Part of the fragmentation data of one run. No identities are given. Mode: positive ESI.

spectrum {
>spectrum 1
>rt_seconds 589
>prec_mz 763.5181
mz 98.0745 intens 14
mz 101.0716 intens 100
mz 102.0716 intens 12
mz 102.0906 intens 15
mz 104.0724 intens 5
mz 363.1623 intens 4
mz 403.1601 intens 3
mz 495.2687 intens 13
mz 551.3339 intens 22
mz 552.3417 intens 10
mz 607.4065 intens 19
mz 608.3881 intens 10
mz 609.3954 intens 4
mz 663.4545 intens 5
}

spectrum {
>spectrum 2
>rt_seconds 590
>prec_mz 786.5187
mz 122.0988 intens 4
mz 123.0934 intens 6
mz 124.0872 intens 100
mz 125.0850 intens 33
mz 126.0565 intens 3
mz 126.0736 intens 3
mz 495.2592 intens 16
mz 496.2781 intens 5
mz 551.3279 intens 23
mz 552.3257 intens 7
mz 553.3198 intens 4
mz 607.3973 intens 14
mz 608.4015 intens 5
mz 663.4570 intens 9
}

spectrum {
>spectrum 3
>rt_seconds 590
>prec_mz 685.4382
mz 496.2750 intens 1
mz 497.2887 intens 1
mz 552.3374 intens 1
mz 553.3506 intens 1
mz 609.4133 intens 1
mz 665.4831 intens 1
mz 685.4467 intens 100
}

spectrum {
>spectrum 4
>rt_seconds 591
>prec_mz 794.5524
mz 132.1023 intens 21
mz 439.2071 intens 11
mz 440.2134 intens 5
mz 495.2711 intens 75
mz 496.2761 intens 24
mz 551.3357 intens 100
mz 552.3395 intens 39
mz 553.3413 intens 7
mz 607.3997 intens 92
mz 608.4055 intens 38
mz 609.4064 intens 9
mz 663.4642 intens 66
mz 664.4679 intens 27
mz 665.4741 intens 8
}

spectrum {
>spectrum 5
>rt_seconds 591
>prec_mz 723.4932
mz 439.2080 intens 11
mz 495.2721 intens 69
mz 496.2745 intens 24
mz 497.2676 intens 3
mz 551.3342 intens 83
mz 552.3364 intens 32
mz 553.3443 intens 6
mz 607.3964 intens 63
mz 608.4000 intens 27
mz 609.4017 intens 5
mz 663.4607 intens 31
mz 664.4619 intens 13
mz 685.4428 intens 100
mz 686.4497 intens 26
}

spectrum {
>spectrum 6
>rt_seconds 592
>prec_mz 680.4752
mz 383.1451 intens 5
mz 439.2067 intens 25
mz 440.2122 intens 6
mz 495.2711 intens 100
mz 496.2746 intens 28
mz 497.2775 intens 4
mz 551.3345 intens 83
mz 552.3380 intens 28
mz 553.3399 intens 7
mz 607.3978 intens 57
mz 608.4008 intens 21
mz 609.4095 intens 5
mz 663.4622 intens 24
mz 664.4672 intens 12
}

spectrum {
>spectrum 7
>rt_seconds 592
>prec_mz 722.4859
mz 439.1971 intens 16
mz 440.2032 intens 5
mz 495.2607 intens 93
mz 496.2610 intens 28
mz 497.2675 intens 5
mz 551.3214 intens 100
mz 552.3263 intens 34
mz 553.3310 intens 7
mz 607.3875 intens 70
mz 608.3880 intens 28
mz 609.3849 intens 6
mz 663.4511 intens 32
mz 664.4684 intens 15
mz 685.4279 intens 66
}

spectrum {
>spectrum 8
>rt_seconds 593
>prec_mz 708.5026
mz 299.0551 intens 8
mz 439.2272 intens 16
mz 495.2729 intens 100
mz 496.2734 intens 22
mz 497.2674 intens 7
mz 551.3394 intens 93
mz 552.3427 intens 28
mz 553.3358 intens 8
mz 607.3977 intens 83
mz 608.4072 intens 29
mz 609.3825 intens 11
mz 663.4538 intens 52
mz 664.4580 intens 16
mz 665.4711 intens 9
}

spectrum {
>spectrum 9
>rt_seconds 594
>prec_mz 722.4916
mz 439.2057 intens 17
mz 440.2102 intens 5
mz 495.2681 intens 97
mz 496.2718 intens 29
mz 497.2758 intens 5
mz 551.3317 intens 100
mz 552.3348 intens 36
mz 553.3348 intens 6
mz 607.3942 intens 80
mz 608.3994 intens 33
mz 609.3998 intens 7
mz 663.4575 intens 39
mz 664.4600 intens 19
mz 685.4401 intens 62
}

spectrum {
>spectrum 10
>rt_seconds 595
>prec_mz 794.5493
mz 132.1019 intens 45
mz 439.2042 intens 14
mz 495.2720 intens 82
mz 496.2733 intens 27
mz 497.2771 intens 7
mz 551.1928 intens 7
mz 551.3350 intens 100
mz 552.3353 intens 33
mz 553.3386 intens 6
mz 607.4044 intens 94
mz 608.4132 intens 37
mz 609.4093 intens 9
mz 663.4792 intens 69
mz 664.4810 intens 27
}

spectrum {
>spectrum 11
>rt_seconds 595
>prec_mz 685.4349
mz 496.2757 intens 1
mz 497.2812 intens 1
mz 552.3350 intens 1
mz 553.3405 intens 1
mz 609.4044 intens 1
mz 665.4643 intens 1
mz 685.4401 intens 100
}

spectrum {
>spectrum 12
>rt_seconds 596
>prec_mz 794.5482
mz 132.1010 intens 18
mz 439.2011 intens 8
mz 495.2629 intens 71
mz 496.2654 intens 23
mz 551.3253 intens 100
mz 552.3290 intens 35
mz 553.3314 intens 6
mz 607.3898 intens 96
mz 608.3923 intens 37
mz 609.3972 intens 9
mz 663.4508 intens 54
mz 663.6024 intens 4
mz 664.4554 intens 27
mz 665.4592 intens 7
}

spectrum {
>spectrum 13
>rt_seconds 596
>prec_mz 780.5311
mz 118.0868 intens 28
mz 439.1927 intens 12
mz 495.2629 intens 88
mz 496.2650 intens 24
mz 551.2452 intens 10
mz 551.3264 intens 100
mz 552.3267 intens 37
mz 553.3304 intens 11
mz 607.3873 intens 83
mz 608.3940 intens 33
mz 608.4677 intens 8
mz 609.3972 intens 8
mz 663.4498 intens 48
mz 664.4613 intens 30
}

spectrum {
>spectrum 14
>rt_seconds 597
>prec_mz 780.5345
mz 116.0722 intens 7
mz 118.0863 intens 18
mz 439.2047 intens 12
mz 495.2665 intens 86
mz 496.2708 intens 24
mz 551.3303 intens 100
mz 552.3324 intens 27
mz 553.3340 intens 9
mz 607.3920 intens 84
mz 608.3952 intens 38
mz 609.3979 intens 9
mz 663.4534 intens 52
mz 664.4537 intens 30
mz 665.4647 intens 7
}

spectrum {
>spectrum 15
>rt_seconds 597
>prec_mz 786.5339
mz 105.0687 intens 4
mz 124.0854 intens 100
mz 125.0815 intens 29
mz 495.2641 intens 26
mz 496.2726 intens 13
mz 497.2652 intens 4
mz 551.3240 intens 35
mz 552.3302 intens 14
mz 607.3922 intens 30
mz 608.3934 intens 13
mz 609.3813 intens 4
mz 663.4498 intens 19
mz 664.4626 intens 7
mz 665.4688 intens 4
}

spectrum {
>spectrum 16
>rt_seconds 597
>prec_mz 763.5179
mz 97.0809 intens 3
mz 98.0726 intens 19
mz 101.0718 intens 100
mz 102.0922 intens 30
mz 103.1257 intens 5
mz 355.0761 intens 5
mz 439.2063 intens 6
mz 495.2669 intens 22
mz 496.2722 intens 5
mz 551.3281 intens 25
mz 552.3104 intens 4
mz 607.3933 intens 25
mz 663.4659 intens 11
mz 664.4382 intens 4
}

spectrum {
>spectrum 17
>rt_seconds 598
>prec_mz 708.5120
mz 383.1339 intens 8
mz 439.2020 intens 34
mz 495.2663 intens 98
mz 495.3729 intens 5
mz 496.2720 intens 36
mz 497.2764 intens 6
mz 551.3290 intens 100
mz 552.3323 intens 38
mz 553.3465 intens 6
mz 607.3943 intens 83
mz 608.4006 intens 33
mz 663.4538 intens 43
mz 664.4659 intens 15
mz 665.4695 intens 7
}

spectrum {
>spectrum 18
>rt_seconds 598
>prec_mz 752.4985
mz 439.2102 intens 26
mz 495.2698 intens 98
mz 496.2705 intens 30
mz 497.2757 intens 12
mz 551.3326 intens 100
mz 552.3367 intens 38
mz 607.3956 intens 87
mz 608.3971 intens 49
mz 609.4017 intens 12
mz 663.4584 intens 40
mz 664.4739 intens 11
mz 665.4605 intens 16
mz 685.4367 intens 13
mz 686.4321 intens 8
}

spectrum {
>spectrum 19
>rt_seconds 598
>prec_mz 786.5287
mz 105.0736 intens 3
mz 124.0382 intens 3
mz 124.0878 intens 100
mz 125.0840 intens 37
mz 126.0825 intens 5
mz 439.2064 intens 4
mz 495.2694 intens 21
mz 496.2715 intens 11
mz 551.3254 intens 27
mz 552.3320 intens 9
mz 607.3918 intens 19
mz 608.3970 intens 10
mz 663.4525 intens 14
mz 664.4573 intens 7
}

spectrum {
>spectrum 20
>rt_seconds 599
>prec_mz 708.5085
mz 439.2051 intens 18
mz 440.2135 intens 4
mz 495.2654 intens 85
mz 496.2722 intens 26
mz 551.3275 intens 100
mz 552.3345 intens 36
mz 553.3311 intens 5
mz 607.3878 intens 83
mz 608.3938 intens 25
mz 609.4051 intens 5
mz 663.4520 intens 38
mz 664.4564 intens 23
mz 665.4521 intens 6
mz 665.4973 intens 5
}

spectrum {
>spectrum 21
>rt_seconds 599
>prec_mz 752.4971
mz 439.2098 intens 13
mz 495.2702 intens 100
mz 496.2716 intens 30
mz 497.2567 intens 6
mz 551.3312 intens 97
mz 552.3392 intens 37
mz 553.3302 intens 11
mz 607.3928 intens 70
mz 608.3917 intens 38
mz 609.4113 intens 9
mz 663.4595 intens 50
mz 664.4641 intens 27
mz 685.4387 intens 13
mz 686.4459 intens 12
}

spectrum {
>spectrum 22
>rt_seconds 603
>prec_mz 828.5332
mz 124.0896 intens 17
mz 162.1069 intens 8
mz 163.1028 intens 18
mz 164.0822 intens 11
mz 164.0936 intens 15
mz 165.1155 intens 47
mz 166.0989 intens 100
mz 167.0997 intens 25
mz 168.0865 intens 10
mz 495.2786 intens 14
mz 551.3363 intens 11
mz 607.3942 intens 20
mz 608.4117 intens 11
mz 663.4898 intens 9
}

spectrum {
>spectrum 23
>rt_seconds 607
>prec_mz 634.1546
mz 223.0619 intens 20
mz 224.0636 intens 20
mz 225.0607 intens 31
mz 226.0518 intens 14
mz 286.0089 intens 20
mz 287.0054 intens 23
mz 301.0615 intens 22
mz 302.0565 intens 15
mz 356.0717 intens 20
mz 357.0700 intens 45
mz 358.0675 intens 32
mz 359.0673 intens 16
mz 361.0261 intens 21
mz 634.1553 intens 100
}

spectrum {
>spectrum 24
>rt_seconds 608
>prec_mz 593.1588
mz 167.0542 intens 53
mz 168.0569 intens 17
mz 239.0964 intens 71
mz 266.9996 intens 21
mz 285.0104 intens 100
mz 286.0078 intens 17
mz 287.0146 intens 22
mz 299.0631 intens 43
mz 300.0642 intens 21
mz 303.0201 intens 28
mz 310.3111 intens 17
mz 355.0712 intens 77
mz 356.0749 intens 31
mz 418.9944 intens 31
}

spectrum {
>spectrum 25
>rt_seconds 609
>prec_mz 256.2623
mz 102.0865 intens 11
mz 111.0948 intens 4
mz 116.1037 intens 5
mz 121.1075 intens 4
mz 130.1186 intens 6
mz 149.1282 intens 5
mz 155.0651 intens 6
mz 166.1258 intens 4
mz 167.0661 intens 5
mz 198.0748 intens 4
mz 210.0989 intens 5
mz 211.0696 intens 5
mz 212.1222 intens 10
mz 256.2592 intens 100
}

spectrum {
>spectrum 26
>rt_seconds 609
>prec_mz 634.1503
mz 223.0588 intens 64
mz 224.0655 intens 53
mz 225.0653 intens 62
mz 226.0434 intens 45
mz 226.0643 intens 38
mz 227.0381 intens 41
mz 285.0063 intens 39
mz 287.0143 intens 33
mz 299.0597 intens 57
mz 301.0599 intens 100
mz 356.0751 intens 47
mz 357.0735 intens 92
mz 358.0726 intens 50
mz 359.0670 intens 37
}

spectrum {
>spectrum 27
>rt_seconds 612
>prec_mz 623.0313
mz 289.9469 intens 6
mz 331.9561 intens 11
mz 351.9643 intens 8
mz 393.9718 intens 24
mz 413.9789 intens 14
mz 415.9736 intens 16
mz 455.9900 intens 20
mz 457.9886 intens 8
mz 475.9982 intens 22
mz 477.9938 intens 37
mz 540.0105 intens 100
mz 541.0134 intens 11
mz 558.0219 intens 31
mz 623.0381 intens 77
}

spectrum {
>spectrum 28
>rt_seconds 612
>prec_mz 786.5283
mz 105.0713 intens 6
mz 123.0907 intens 5
mz 124.0882 intens 100
mz 125.0854 intens 21
mz 495.2704 intens 15
mz 496.2740 intens 5
mz 551.3253 intens 19
mz 552.3314 intens 9
mz 607.3830 intens 12
mz 608.3812 intens 7
mz 663.4375 intens 18
mz 664.4595 intens 8
mz 783.1693 intens 22
mz 784.1613 intens 29
}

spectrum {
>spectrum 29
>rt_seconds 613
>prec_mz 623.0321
mz 289.9449 intens 6
mz 331.9533 intens 9
mz 351.9587 intens 8
mz 393.9707 intens 24
mz 413.9772 intens 15
mz 415.9741 intens 15
mz 455.9872 intens 20
mz 475.9934 intens 22
mz 477.9907 intens 42
mz 478.9947 intens 5
mz 540.0078 intens 98
mz 541.0090 intens 14
mz 558.0177 intens 34
mz 623.0336 intens 100
}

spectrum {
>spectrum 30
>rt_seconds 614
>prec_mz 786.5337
mz 105.0715 intens 4
mz 124.0863 intens 100
mz 125.0825 intens 25
mz 137.1317 intens 4
mz 495.2623 intens 21
mz 496.2800 intens 9
mz 551.3245 intens 26
mz 552.3306 intens 14
mz 553.3288 intens 4
mz 607.3903 intens 21
mz 610.3994 intens 6
mz 663.4565 intens 11
mz 783.1708 intens 21
mz 784.1744 intens 22
}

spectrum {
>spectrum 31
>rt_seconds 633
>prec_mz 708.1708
mz 223.0633 intens 21
mz 225.0542 intens 17
mz 285.0110 intens 14
mz 287.0061 intens 13
mz 299.0601 intens 20
mz 300.0630 intens 15
mz 301.0580 intens 22
mz 355.0689 intens 19
mz 356.0696 intens 23
mz 357.0671 intens 52
mz 358.0685 intens 25
mz 361.0258 intens 23
mz 362.0258 intens 14
mz 708.1689 intens 100
}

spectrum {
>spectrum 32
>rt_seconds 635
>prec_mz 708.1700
mz 223.0633 intens 21
mz 225.0562 intens 16
mz 287.0070 intens 13
mz 299.0605 intens 18
mz 300.0629 intens 19
mz 301.0615 intens 17
mz 355.0691 intens 19
mz 356.0706 intens 30
mz 357.0675 intens 43
mz 358.0689 intens 24
mz 360.0309 intens 13
mz 361.0257 intens 23
mz 362.0266 intens 13
mz 708.1691 intens 100
}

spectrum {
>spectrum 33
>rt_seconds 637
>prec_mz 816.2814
mz 99.0416 intens 7
mz 131.0000 intens 6
mz 132.1019 intens 100
mz 149.0385 intens 6
mz 223.0654 intens 13
mz 253.0505 intens 7
mz 285.0071 intens 11
mz 321.2431 intens 6
mz 355.0707 intens 13
mz 359.0239 intens 12
mz 360.0251 intens 7
mz 429.0851 intens 8
mz 452.1689 intens 6
mz 588.4417 intens 7
}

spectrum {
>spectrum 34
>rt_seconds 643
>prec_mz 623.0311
mz 289.9419 intens 9
mz 331.9518 intens 10
mz 351.9610 intens 9
mz 393.9695 intens 21
mz 413.9747 intens 15
mz 415.9706 intens 16
mz 455.9862 intens 17
mz 457.9828 intens 7
mz 475.9914 intens 22
mz 477.9897 intens 41
mz 540.0056 intens 100
mz 541.0072 intens 16
mz 558.0173 intens 35
mz 623.0320 intens 87
}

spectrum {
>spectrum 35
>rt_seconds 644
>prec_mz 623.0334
mz 289.9420 intens 8
mz 331.9523 intens 15
mz 351.9576 intens 8
mz 353.9582 intens 7
mz 393.9689 intens 23
mz 413.9768 intens 17
mz 415.9730 intens 12
mz 455.9863 intens 22
mz 475.9909 intens 25
mz 477.9885 intens 44
mz 540.0054 intens 100
mz 541.0081 intens 13
mz 558.0139 intens 37
mz 623.0306 intens 98
}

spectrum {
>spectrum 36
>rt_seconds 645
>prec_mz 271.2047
mz 126.0942 intens 5
mz 140.1071 intens 8
mz 148.0859 intens 5
mz 167.1159 intens 6
mz 168.1042 intens 21
mz 169.0857 intens 16
mz 169.1087 intens 9
mz 197.0691 intens 5
mz 207.1494 intens 15
mz 208.1567 intens 6
mz 225.1592 intens 100
mz 226.1444 intens 39
mz 230.1320 intens 6
mz 254.2510 intens 5
}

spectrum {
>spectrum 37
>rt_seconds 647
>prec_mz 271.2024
mz 98.0553 intens 9
mz 126.0765 intens 6
mz 140.1049 intens 21
mz 141.0865 intens 7
mz 167.1152 intens 11
mz 168.1003 intens 33
mz 169.0841 intens 9
mz 189.1057 intens 8
mz 207.1433 intens 14
mz 224.1265 intens 12
mz 225.1588 intens 100
mz 226.1427 intens 43
mz 227.1467 intens 10
mz 230.1437 intens 11
}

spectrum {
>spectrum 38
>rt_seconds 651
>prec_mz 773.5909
mz 132.1052 intens 9
mz 143.0712 intens 6
mz 219.1727 intens 100
mz 220.1794 intens 13
mz 280.1523 intens 6
mz 282.0802 intens 7
mz 300.0563 intens 6
mz 356.0618 intens 10
mz 455.2939 intens 6
mz 493.3469 intens 6
mz 509.3474 intens 9
mz 510.3568 intens 7
mz 512.3564 intens 6
mz 773.5891 intens 73
}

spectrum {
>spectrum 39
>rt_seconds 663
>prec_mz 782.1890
mz 223.0646 intens 15
mz 225.0460 intens 9
mz 285.0100 intens 11
mz 299.0612 intens 20
mz 300.0627 intens 10
mz 301.0610 intens 15
mz 355.0697 intens 24
mz 356.0681 intens 22
mz 357.0688 intens 29
mz 358.0665 intens 12
mz 359.0297 intens 9
mz 360.0287 intens 12
mz 361.0260 intens 21
mz 782.1871 intens 100
}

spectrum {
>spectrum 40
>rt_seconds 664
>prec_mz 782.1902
mz 223.0641 intens 13
mz 224.0629 intens 11
mz 299.0628 intens 14
mz 300.0614 intens 11
mz 301.0602 intens 17
mz 355.0706 intens 24
mz 356.0698 intens 18
mz 357.0690 intens 44
mz 358.0680 intens 13
mz 359.0291 intens 12
mz 360.0297 intens 9
mz 361.0279 intens 16
mz 373.0999 intens 10
mz 782.1918 intens 100
}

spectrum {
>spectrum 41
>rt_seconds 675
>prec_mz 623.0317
mz 269.9372 intens 7
mz 289.9452 intens 11
mz 331.9518 intens 9
mz 351.9606 intens 11
mz 393.9695 intens 26
mz 413.9732 intens 13
mz 415.9721 intens 17
mz 455.9890 intens 22
mz 475.9924 intens 23
mz 477.9875 intens 43
mz 540.0071 intens 100
mz 541.0082 intens 11
mz 558.0132 intens 32
mz 623.0321 intens 81
}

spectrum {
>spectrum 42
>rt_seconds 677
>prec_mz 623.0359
mz 289.9463 intens 12
mz 331.9553 intens 19
mz 333.9540 intens 7
mz 351.9639 intens 8
mz 393.9704 intens 30
mz 413.9760 intens 13
mz 415.9759 intens 18
mz 455.9915 intens 20
mz 475.9979 intens 32
mz 477.9904 intens 41
mz 540.0077 intens 100
mz 541.0112 intens 10
mz 558.0190 intens 32
mz 623.0371 intens 75
}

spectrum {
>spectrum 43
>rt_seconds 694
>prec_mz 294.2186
mz 125.0712 intens 15
mz 133.9743 intens 7
mz 134.0938 intens 7
mz 137.0726 intens 34
mz 191.1263 intens 9
mz 193.1287 intens 14
mz 219.1501 intens 6
mz 221.1650 intens 28
mz 226.0385 intens 7
mz 237.1307 intens 9
mz 247.1402 intens 38
mz 249.1626 intens 100
mz 250.1642 intens 39
mz 292.1931 intens 6
}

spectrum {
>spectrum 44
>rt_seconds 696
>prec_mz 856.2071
mz 299.0557 intens 19
mz 300.0614 intens 13
mz 355.0648 intens 34
mz 356.0649 intens 25
mz 357.0647 intens 30
mz 358.0635 intens 13
mz 359.0238 intens 16
mz 360.0225 intens 10
mz 361.0236 intens 18
mz 362.0256 intens 9
mz 373.0922 intens 13
mz 431.0805 intens 9
mz 432.0867 intens 10
mz 856.2032 intens 100
}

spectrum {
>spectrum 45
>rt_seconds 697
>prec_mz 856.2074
mz 223.0651 intens 8
mz 225.0526 intens 7
mz 285.0104 intens 9
mz 299.0620 intens 17
mz 300.0634 intens 11
mz 301.0586 intens 11
mz 355.0704 intens 30
mz 356.0717 intens 18
mz 357.0678 intens 24
mz 358.0678 intens 14
mz 360.0314 intens 9
mz 361.0255 intens 10
mz 373.0990 intens 14
mz 856.2078 intens 100
}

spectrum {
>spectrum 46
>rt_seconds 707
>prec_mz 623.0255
mz 393.9594 intens 34
mz 413.9610 intens 14
mz 415.9755 intens 23
mz 455.9847 intens 21
mz 457.9699 intens 12
mz 475.9970 intens 25
mz 477.9877 intens 33
mz 539.9555 intens 17
mz 540.0067 intens 72
mz 541.0134 intens 15
mz 542.0095 intens 13
mz 558.0043 intens 19
mz 558.0393 intens 22
mz 623.0330 intens 100
}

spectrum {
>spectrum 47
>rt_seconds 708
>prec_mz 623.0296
mz 289.9465 intens 13
mz 292.9295 intens 13
mz 331.9408 intens 12
mz 393.9780 intens 31
mz 413.9742 intens 18
mz 415.9737 intens 15
mz 455.9834 intens 28
mz 475.9892 intens 24
mz 477.9967 intens 44
mz 478.9971 intens 13
mz 496.0090 intens 11
mz 540.0067 intens 100
mz 558.0013 intens 18
mz 558.0260 intens 25
}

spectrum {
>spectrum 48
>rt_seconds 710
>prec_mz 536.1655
mz 167.0557 intens 45
mz 223.0633 intens 6
mz 225.0444 intens 12
mz 239.0962 intens 12
mz 240.0976 intens 6
mz 281.0496 intens 11
mz 282.2814 intens 6
mz 299.0615 intens 100
mz 300.0635 intens 33
mz 301.0587 intens 11
mz 344.9760 intens 24
mz 359.0287 intens 12
mz 415.0356 intens 10
mz 416.0404 intens 6
}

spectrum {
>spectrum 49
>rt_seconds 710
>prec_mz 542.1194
mz 110.1067 intens 5
mz 167.0579 intens 9
mz 174.1125 intens 5
mz 225.0561 intens 5
mz 283.0520 intens 5
mz 284.0448 intens 5
mz 286.2198 intens 6
mz 286.9879 intens 5
mz 300.0608 intens 10
mz 301.0608 intens 18
mz 303.0563 intens 7
mz 347.9914 intens 9
mz 361.0181 intens 4
mz 542.1269 intens 100
}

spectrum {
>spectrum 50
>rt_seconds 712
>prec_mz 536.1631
mz 149.0455 intens 11
mz 167.0557 intens 46
mz 225.0445 intens 9
mz 239.0965 intens 13
mz 281.0504 intens 12
mz 283.0296 intens 6
mz 299.0634 intens 100
mz 300.0653 intens 26
mz 301.0602 intens 11
mz 344.9799 intens 20
mz 345.9796 intens 5
mz 359.0308 intens 9
mz 415.0389 intens 6
mz 416.0377 intens 6
}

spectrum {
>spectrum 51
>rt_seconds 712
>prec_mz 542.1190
mz 149.0437 intens 6
mz 168.0658 intens 5
mz 169.0576 intens 10
mz 221.0979 intens 5
mz 225.0449 intens 7
mz 226.0413 intens 5
mz 256.2708 intens 9
mz 283.0475 intens 8
mz 300.0606 intens 8
mz 301.0592 intens 28
mz 302.0646 intens 10
mz 303.0586 intens 9
mz 540.5376 intens 5
mz 542.1229 intens 100
}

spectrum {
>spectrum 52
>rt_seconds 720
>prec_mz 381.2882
mz 112.0770 intens 9
mz 126.0922 intens 15
mz 176.0652 intens 8
mz 178.0897 intens 9
mz 206.1192 intens 9
mz 225.1598 intens 17
mz 234.1129 intens 44
mz 279.1747 intens 10
mz 280.1692 intens 8
mz 291.1686 intens 44
mz 306.2197 intens 8
mz 336.2262 intens 57
mz 337.2323 intens 22
mz 381.2848 intens 100
}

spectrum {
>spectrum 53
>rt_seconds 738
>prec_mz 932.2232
mz 167.0571 intens 6
mz 225.0620 intens 6
mz 299.0617 intens 6
mz 355.0712 intens 5
mz 356.0723 intens 12
mz 357.0712 intens 10
mz 359.0660 intens 4
mz 361.0227 intens 6
mz 371.1006 intens 6
mz 374.1012 intens 5
mz 432.0857 intens 7
mz 929.2247 intens 69
mz 930.2181 intens 100
mz 932.2119 intens 50
}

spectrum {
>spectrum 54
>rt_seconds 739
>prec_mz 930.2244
mz 299.0630 intens 23
mz 300.0575 intens 14
mz 301.0582 intens 15
mz 355.0667 intens 40
mz 356.0696 intens 36
mz 357.0654 intens 48
mz 358.0717 intens 14
mz 359.0266 intens 17
mz 360.0262 intens 17
mz 361.0237 intens 15
mz 373.0984 intens 17
mz 430.0894 intens 14
mz 431.0865 intens 16
mz 930.2257 intens 100
}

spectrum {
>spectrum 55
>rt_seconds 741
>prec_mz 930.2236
mz 299.0625 intens 46
mz 300.0625 intens 17
mz 301.0617 intens 16
mz 355.0682 intens 23
mz 356.0691 intens 37
mz 357.0664 intens 35
mz 358.0660 intens 16
mz 359.0305 intens 20
mz 359.0614 intens 17
mz 360.0330 intens 18
mz 361.0249 intens 16
mz 362.0244 intens 16
mz 375.0887 intens 17
mz 930.2217 intens 100
}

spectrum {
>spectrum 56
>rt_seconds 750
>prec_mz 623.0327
mz 289.9391 intens 25
mz 314.9518 intens 12
mz 328.9926 intens 11
mz 336.9647 intens 14
mz 393.9651 intens 31
mz 414.9633 intens 13
mz 415.9751 intens 14
mz 475.9940 intens 21
mz 477.9935 intens 54
mz 478.9751 intens 16
mz 540.0084 intens 63
mz 558.0027 intens 27
mz 621.2933 intens 10
mz 623.0306 intens 100
}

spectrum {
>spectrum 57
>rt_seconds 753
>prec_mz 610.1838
mz 149.0421 intens 11
mz 167.0553 intens 31
mz 239.0933 intens 65
mz 285.0096 intens 75
mz 286.0069 intens 16
mz 299.0614 intens 66
mz 300.0590 intens 14
mz 303.0218 intens 19
mz 355.0694 intens 100
mz 356.0692 intens 27
mz 357.0660 intens 20
mz 373.0820 intens 11
mz 415.0356 intens 13
mz 418.9955 intens 25
}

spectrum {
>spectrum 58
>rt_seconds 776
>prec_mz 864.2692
mz 237.0794 intens 97
mz 238.0800 intens 17
mz 239.0935 intens 20
mz 285.0100 intens 19
mz 299.0619 intens 47
mz 300.0599 intens 27
mz 355.0686 intens 100
mz 356.0675 intens 31
mz 357.0683 intens 21
mz 359.0269 intens 41
mz 360.0284 intens 17
mz 371.1018 intens 35
mz 373.0847 intens 39
mz 429.0885 intens 28
}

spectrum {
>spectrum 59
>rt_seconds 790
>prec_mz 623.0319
mz 289.9431 intens 6
mz 331.9549 intens 11
mz 351.9601 intens 9
mz 393.9704 intens 26
mz 413.9775 intens 15
mz 415.9719 intens 15
mz 455.9868 intens 20
mz 457.9861 intens 5
mz 475.9946 intens 20
mz 477.9901 intens 39
mz 540.0063 intens 100
mz 541.0106 intens 10
mz 558.0175 intens 36
mz 623.0330 intens 92
}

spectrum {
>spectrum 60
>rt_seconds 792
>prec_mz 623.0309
mz 289.9392 intens 5
mz 331.9514 intens 13
mz 351.9563 intens 9
mz 393.9693 intens 23
mz 413.9747 intens 13
mz 415.9730 intens 17
mz 455.9857 intens 19
mz 457.9825 intens 6
mz 475.9918 intens 24
mz 477.9879 intens 36
mz 540.0034 intens 95
mz 541.0091 intens 13
mz 558.0141 intens 27
mz 623.0292 intens 100
}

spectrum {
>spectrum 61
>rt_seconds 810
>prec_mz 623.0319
mz 289.9434 intens 7
mz 331.9529 intens 13
mz 351.9591 intens 8
mz 393.9712 intens 22
mz 413.9778 intens 15
mz 415.9718 intens 13
mz 455.9882 intens 21
mz 457.9826 intens 6
mz 475.9942 intens 22
mz 477.9905 intens 41
mz 540.0070 intens 100
mz 541.0111 intens 13
mz 558.0171 intens 32
mz 623.0326 intens 91
}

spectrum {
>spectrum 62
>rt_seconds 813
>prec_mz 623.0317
mz 289.9421 intens 6
mz 331.9544 intens 11
mz 351.9579 intens 9
mz 393.9705 intens 19
mz 413.9772 intens 16
mz 415.9719 intens 12
mz 455.9865 intens 18
mz 457.9811 intens 6
mz 475.9936 intens 22
mz 477.9884 intens 38
mz 540.0060 intens 100
mz 541.0091 intens 12
mz 558.0166 intens 33
mz 623.0320 intens 94
}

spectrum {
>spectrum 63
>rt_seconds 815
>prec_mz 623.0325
mz 289.9434 intens 7
mz 331.9538 intens 12
mz 351.9603 intens 11
mz 393.9706 intens 25
mz 413.9768 intens 16
mz 415.9715 intens 14
mz 455.9879 intens 23
mz 457.9839 intens 6
mz 475.9933 intens 23
mz 477.9897 intens 42
mz 540.0051 intens 100
mz 541.0089 intens 13
mz 558.0162 intens 37
mz 623.0306 intens 98
}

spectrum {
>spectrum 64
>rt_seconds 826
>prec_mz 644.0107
mz 147.0800 intens 6
mz 187.1063 intens 5
mz 211.0376 intens 6
mz 300.9839 intens 7
mz 348.1289 intens 7
mz 507.6023 intens 7
mz 509.9199 intens 6
mz 537.9854 intens 7
mz 540.0126 intens 6
mz 582.0048 intens 7
mz 602.0315 intens 27
mz 619.9622 intens 6
mz 622.0193 intens 7
mz 644.0118 intens 100
}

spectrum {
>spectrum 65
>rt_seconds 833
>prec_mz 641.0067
mz 102.0528 intens 20
mz 129.1079 intens 20
mz 130.0437 intens 24
mz 245.0109 intens 23
mz 324.9523 intens 19
mz 396.2343 intens 22
mz 414.9733 intens 20
mz 423.7046 intens 22
mz 501.8896 intens 19
mz 503.6113 intens 24
mz 542.1964 intens 19
mz 602.0173 intens 100
mz 603.0229 intens 28
mz 641.0048 intens 34
}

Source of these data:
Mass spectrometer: maXis
Study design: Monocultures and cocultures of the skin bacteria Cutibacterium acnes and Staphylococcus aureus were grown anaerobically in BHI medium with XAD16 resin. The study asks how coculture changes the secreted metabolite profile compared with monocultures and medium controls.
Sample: method: C18 reversed phase, maXis Q-TOF, ESI positive; run type: blank
Study: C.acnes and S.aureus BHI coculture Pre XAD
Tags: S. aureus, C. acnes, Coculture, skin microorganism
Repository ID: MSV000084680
